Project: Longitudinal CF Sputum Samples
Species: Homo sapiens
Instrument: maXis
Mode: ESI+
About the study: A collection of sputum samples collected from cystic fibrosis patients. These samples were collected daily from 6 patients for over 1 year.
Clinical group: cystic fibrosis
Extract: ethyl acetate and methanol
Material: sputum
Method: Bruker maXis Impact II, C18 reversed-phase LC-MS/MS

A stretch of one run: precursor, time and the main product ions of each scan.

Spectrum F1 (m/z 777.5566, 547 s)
strong (>30%): 184.070
medium (5-30%): 185.070 385.274 387.285 392.290 774.642
weak (<5%): 86.090 125.001 164.003 186.075 187.074 340.297 363.296 386.276 389.303 390.309 478.330 523.260 598.511 603.531 604.538 639.555 719.449 720.459 773.623 775.639

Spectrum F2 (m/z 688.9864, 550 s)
strong (>30%): 184.070
medium (5-30%): 175.130 185.079 225.167 389.245 505.332 685.437 686.497 687.447
weak (<5%): 81.029 123.075 185.012 221.136 236.182 255.164 265.249 273.209 309.221 313.188 325.272 367.264 372.107 389.373 390.275 447.262 447.316 503.327 549.479 564.390 573.463 621.421 622.416 627.417 628.445 672.528 686.439

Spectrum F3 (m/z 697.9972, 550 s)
strong (>30%): 184.071
medium (5-30%): 117.085 157.120 186.123 233.173 337.272 339.285 364.267 447.292 561.527
weak (<5%): 85.095 115.071 157.097 302.708 306.282 307.200 308.253 313.270 338.279 349.255 361.271 371.304 389.255 407.289 445.275 448.295 505.338 604.411 621.434 679.476 688.009 693.652

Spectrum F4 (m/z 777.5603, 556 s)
strong (>30%): 184.070
medium (5-30%): 185.074 385.273 387.289 389.302 392.287
weak (<5%): 91.048 95.081 124.997 131.081 146.977 307.297 337.277 361.271 386.278 390.271 591.527 591.562 595.470 637.550 719.481 774.629

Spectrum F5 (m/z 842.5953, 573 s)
strong (>30%): 184.069
medium (5-30%): 186.016 601.534 655.560 659.596 660.522 661.556 785.542 786.542 787.556 839.635 840.635 842.598
weak (<5%): 86.090 161.123 281.098 297.250 363.291 365.978 462.395 464.340 468.180 469.258 471.212 492.295 502.334 535.521 578.527 602.516 635.537 657.579 723.213 723.490 766.039 782.579 783.548

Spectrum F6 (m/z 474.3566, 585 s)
strong (>30%): 305.132 361.193
medium (5-30%): 128.053 173.132 249.067 250.064 306.134 362.192 417.255 474.353
weak (<5%): 127.107 155.066

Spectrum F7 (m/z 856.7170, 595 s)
strong (>30%): 184.070
medium (5-30%): 86.090 146.982 185.078 852.698 853.697 854.704
weak (<5%): 124.997 133.099 147.113 195.109 207.996 280.263 397.243 491.244 552.335 651.517 669.553 673.523 793.838 797.518 799.525 819.625 856.719

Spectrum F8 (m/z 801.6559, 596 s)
strong (>30%): 184.071
medium (5-30%): 146.979 185.074 621.481 622.489 745.476
weak (<5%): 104.103 387.292 504.343 599.499 625.515 797.614 798.554 798.643

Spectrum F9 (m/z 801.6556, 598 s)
strong (>30%): 184.070
medium (5-30%): 185.072 621.482 745.472
weak (<5%): 164.006 184.114 186.075 389.302 746.480 797.629 798.536 798.647 799.543 799.633

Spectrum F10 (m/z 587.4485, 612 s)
strong (>30%): 177.085
medium (5-30%): 82.034 193.113 194.113 211.055 213.071 221.111 235.101 325.233 337.231 356.245 441.318 442.321 542.557

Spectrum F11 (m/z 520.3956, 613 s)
strong (>30%): 191.104 232.133 250.139 278.134 296.146 520.391
medium (5-30%): 97.055 111.038 145.094 149.060 149.094 150.096 172.123 181.119 181.138 184.067 188.106 190.116 204.098 209.055 209.113 209.133 218.113 233.140 236.117 251.138 251.235 260.124 282.270 284.943 297.144 303.228 308.123 408.264 443.458

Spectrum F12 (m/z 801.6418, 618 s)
strong (>30%): 184.070
medium (5-30%): 146.976 164.001 185.074 186.073 249.088 621.482 739.511 797.609 798.616
weak (<5%): 307.300 313.275 339.178 387.288 389.302 470.310 503.303 603.422 605.537 617.451 625.495 660.433 745.496 786.605 796.603 798.532 799.539 799.631

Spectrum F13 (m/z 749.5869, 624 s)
strong (>30%): 184.070
medium (5-30%): 185.075 361.273 389.304 390.276 390.306 605.545 606.553 611.543
weak (<5%): 91.048 97.058 124.995 164.006 186.073 186.093 201.179 305.273 364.270 387.294 391.274 464.313 482.308 605.489 607.549 709.520 746.589 747.604 749.583

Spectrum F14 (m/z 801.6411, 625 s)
strong (>30%): 184.070
medium (5-30%): 146.985 162.948 184.099 185.072 186.082 195.072 502.332 745.485 747.484 798.621 799.540 799.634
weak (<5%): 104.101 124.994 164.951 385.276 387.287 420.202 464.339 504.358 562.272 578.515 621.478 650.521 659.621 739.447 759.540 760.586 782.545 797.592 797.683 798.526

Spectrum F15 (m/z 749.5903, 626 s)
strong (>30%): 184.072
medium (5-30%): 185.072 361.272 389.306 605.549 606.547
weak (<5%): 95.082 129.049 164.000 203.173 362.279 387.291 390.282 390.312 583.498 609.516 611.543 746.599 747.609

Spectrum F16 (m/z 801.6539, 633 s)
strong (>30%): 184.071
medium (5-30%): 120.961 124.991 146.975 164.008 184.126 185.078 265.257 382.999 478.323 609.429 741.604
weak (<5%): 138.974 500.183 577.511 617.574 621.486 623.508 709.648 735.527 798.632 799.575 799.663

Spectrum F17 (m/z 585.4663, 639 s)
strong (>30%): 585.467
medium (5-30%): 173.122 239.163 281.261 282.278
weak (<5%): 109.099 123.074 137.052 193.084 225.106 240.162 324.142 333.270 339.144 365.338 369.176 397.164 413.303 445.271 485.453 538.240 538.538 583.445

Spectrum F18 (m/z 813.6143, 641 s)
strong (>30%): 184.069
medium (5-30%): 207.998 775.917 810.600 811.609 813.624
weak (<5%): 98.978 157.115 209.993 216.988 547.348 670.611 671.630 732.570 755.476 759.518 809.594

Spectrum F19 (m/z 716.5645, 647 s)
strong (>30%): 184.069 264.268
medium (5-30%): 87.040 127.043 185.078 247.242 252.262 265.272 282.283 337.276 378.276 518.488 519.489 536.511 577.524 578.512
weak (<5%): 107.081 124.995 236.244 249.075 253.269 264.312 265.048 266.252 267.073 272.264 283.292 339.273 381.160 385.326 425.284 506.507 519.555 537.506 575.488 698.574

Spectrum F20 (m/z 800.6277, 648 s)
strong (>30%): 184.069
medium (5-30%): 124.082 164.005 164.951 185.070 197.118 209.999 221.078 289.282 321.237 350.152 387.286 461.237 492.335 515.281 520.228 604.556 618.556 621.497 625.525 659.529 661.610 742.485 756.489 758.519 781.537 796.584 796.629 797.563 797.632 798.612
weak (<5%): 616.478

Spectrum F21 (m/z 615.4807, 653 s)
strong (>30%): 177.085 193.115 337.231
medium (5-30%): 97.054 136.059 178.084 184.070 193.206 194.109 252.269 255.203 309.206 310.203 356.183 381.270 469.335

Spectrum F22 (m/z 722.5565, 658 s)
strong (>30%): 184.071 722.555
medium (5-30%): 337.278
weak (<5%): 86.095 98.978 124.996 147.118 164.037 184.113 185.069 186.073 330.269 361.274 577.525 664.470 720.581 720.907

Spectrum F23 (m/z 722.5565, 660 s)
strong (>30%): 184.070 722.556
medium (5-30%): 185.075 720.588
weak (<5%): 318.129 322.209 337.271 361.262 540.470 560.510 585.526 679.466

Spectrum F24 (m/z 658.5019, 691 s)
strong (>30%): 546.380 658.499
medium (5-30%): 190.124 232.186 331.277 434.250 544.356 547.402 656.487
weak (<5%): 165.053 181.075 221.830 223.095 225.076 227.089 236.124 253.072 255.117 291.156 297.191 317.208 416.243 435.254 489.314 525.302 527.177 545.361 589.492 601.422 656.579

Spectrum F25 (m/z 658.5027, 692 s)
strong (>30%): 658.505
medium (5-30%): 546.379 547.382 656.477
weak (<5%): 164.109 167.070 197.076 207.060 227.091 251.098 251.164 264.118 322.130 338.305 375.326 379.213 388.252 409.253 434.257 435.242 459.381 489.395 599.459 655.472 656.339

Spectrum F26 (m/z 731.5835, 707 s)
strong (>30%): 184.069
medium (5-30%): 104.097 146.978 183.166 185.077 265.251 284.257 313.284 337.271 339.283 392.289 587.537 729.569
weak (<5%): 338.269 367.312 681.466

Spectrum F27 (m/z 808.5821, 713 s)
strong (>30%): 184.073 749.511 806.558 808.592
medium (5-30%): 146.978 147.001 301.249 392.320 465.269 509.282 522.359 603.528 604.550 623.508 624.490 625.524 626.522 747.485 747.601 748.499 750.519 751.539
weak (<5%): 467.249 502.384 752.695 805.620

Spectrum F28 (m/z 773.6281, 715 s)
strong (>30%): 184.071
medium (5-30%): 164.005 185.072 386.280 629.550 729.476 731.491 770.496 771.521 773.618
weak (<5%): 107.083 120.971 123.111 196.066 204.060 210.096 263.207 273.178 289.218 291.087 307.298 329.146 385.272 463.229 564.538 582.455 612.537 629.489 631.507 631.563 632.568 727.464 728.455 732.499 768.576 770.586

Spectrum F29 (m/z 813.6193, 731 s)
strong (>30%): 184.070
medium (5-30%): 123.039 146.980 147.980 185.070 517.386 553.177 757.505 758.513 810.580
weak (<5%): 191.137 207.994 247.111 337.280 338.275 341.313 387.165 449.222 462.309 474.358 513.246 549.365 573.265 623.516 626.529 627.526 630.589 750.511 750.585 751.602 755.684 794.583 796.678 809.587 811.598

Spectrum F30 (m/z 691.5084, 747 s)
strong (>30%): 691.502
medium (5-30%): 184.071 382.226 405.188 577.359 689.499 689.556
weak (<5%): 327.154

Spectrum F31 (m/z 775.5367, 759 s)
strong (>30%): 184.070
medium (5-30%): 120.958 164.009 185.074 186.067 194.996 361.269 393.276 427.262 463.225 508.375 569.473 631.495 633.516 634.512 719.454 731.500 733.518 775.538
weak (<5%): 175.146 221.186 321.232 439.221 466.245 504.233 577.516 585.486 611.535 632.568 639.500 734.512 735.516 737.512 773.606

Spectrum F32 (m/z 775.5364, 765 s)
strong (>30%): 184.070
medium (5-30%): 95.080 97.094 105.065 110.095 145.992 160.994 164.005 181.077 185.072 203.173 307.286 339.283 390.276 401.175 464.223 601.477 633.402 633.517 634.503 651.560 654.515 713.807 721.512 729.477 731.503 732.480 733.494 749.708
weak (<5%): 106.067 385.261 459.376 499.302 635.495 771.517 772.606

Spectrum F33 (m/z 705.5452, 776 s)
strong (>30%): 184.070
medium (5-30%): 109.061 113.133 123.113 184.108 185.062 216.134 245.113 253.145 267.276 268.178 269.179 275.186 286.137 287.143 297.122 304.157 307.180 313.280 322.159 335.216 336.229 338.280 350.156 351.164 368.167 434.281 462.263 464.283 480.287 484.377 499.352 563.556 639.484 703.504 703.536

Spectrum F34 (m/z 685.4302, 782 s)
strong (>30%): 685.425
medium (5-30%): 127.053 221.086 287.025 317.204 358.993 497.297 553.327 614.484 657.450 678.075

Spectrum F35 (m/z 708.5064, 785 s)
strong (>30%): 184.068 495.262 551.325 552.333 607.390 608.388 663.449
medium (5-30%): 190.117 223.144 225.103 235.127 238.105 282.289 285.246 295.143 439.184 496.264 551.388 551.545 553.329 564.538 591.537 607.622 609.402 648.446 663.535 664.243 664.456 665.469 706.567

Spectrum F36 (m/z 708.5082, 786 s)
strong (>30%): 184.069 551.323 552.324 607.385 663.446
medium (5-30%): 185.070 186.075 251.152 257.152 495.266 496.271 497.283 549.518 553.321 608.394 609.403 664.447 665.448 666.442
weak (<5%): 265.251 551.013 555.349 565.565 607.688 630.404 667.441 687.430

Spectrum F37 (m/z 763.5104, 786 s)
strong (>30%): 184.069
medium (5-30%): 101.065 146.978 164.002 185.071 705.481 706.481
weak (<5%): 177.115 184.185 246.235 279.262 313.265 337.280 361.272 577.532 581.492 622.471 625.507 626.531 709.516 723.496 760.575 761.576 761.630

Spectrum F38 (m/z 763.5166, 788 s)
strong (>30%): 184.070
medium (5-30%): 101.065 146.977 164.007 185.072 705.480
weak (<5%): 86.093 100.108 102.069 339.289 559.527 560.499 581.494 603.542 625.511 706.487 723.484 760.578 761.586

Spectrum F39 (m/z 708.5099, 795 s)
strong (>30%): 184.070 495.266 551.325 607.388 608.391 663.452 664.452
medium (5-30%): 185.070 439.201 496.272 497.274 552.330 553.332 609.389 665.454
weak (<5%): 86.092 98.976 176.134 177.109 206.136 216.919 226.945 320.170 379.164 440.207 497.819 551.411 564.561 608.481 663.531 663.786 706.565 708.507

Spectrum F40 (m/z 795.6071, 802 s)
strong (>30%): 184.070
medium (5-30%): 605.542 606.550 607.555
weak (<5%): 184.119 185.073 341.297 354.302 795.601

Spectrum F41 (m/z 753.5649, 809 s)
strong (>30%): 361.275 611.533
medium (5-30%): 81.062 105.063 172.122 181.097 233.123 266.957 267.258 270.242 278.181 337.275 362.277 363.282 382.194 392.293 483.321 511.533 590.889 591.740 596.781 612.547 613.559 615.590 627.705 632.694 653.639 692.870 729.895 745.969 747.195 748.445 750.021 750.532 750.953 753.555

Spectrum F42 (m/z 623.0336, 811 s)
strong (>30%): 477.985 540.001 623.031
medium (5-30%): 84.076 86.089 129.097 137.078 159.092 173.090 178.130 210.968 228.002 230.970 240.085 244.919 264.163 272.163 340.223 341.161 351.960 393.972 404.083 410.743 415.972 424.908 455.978 460.669 468.160 470.990 476.008 481.121 517.785 541.024 555.193 559.750 605.561

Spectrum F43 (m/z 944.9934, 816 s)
strong (>30%): 944.992
medium (5-30%): 129.093 130.103 136.075 211.206 212.100 214.911 215.137 220.931 249.126 260.998 262.922 274.092 376.915 465.384 529.947 571.326 600.029 602.301 627.546 671.096 694.828 703.001 728.901 789.811 796.743 809.831 813.248 827.456 828.727 840.546 854.816 894.879 923.057 927.494 941.344
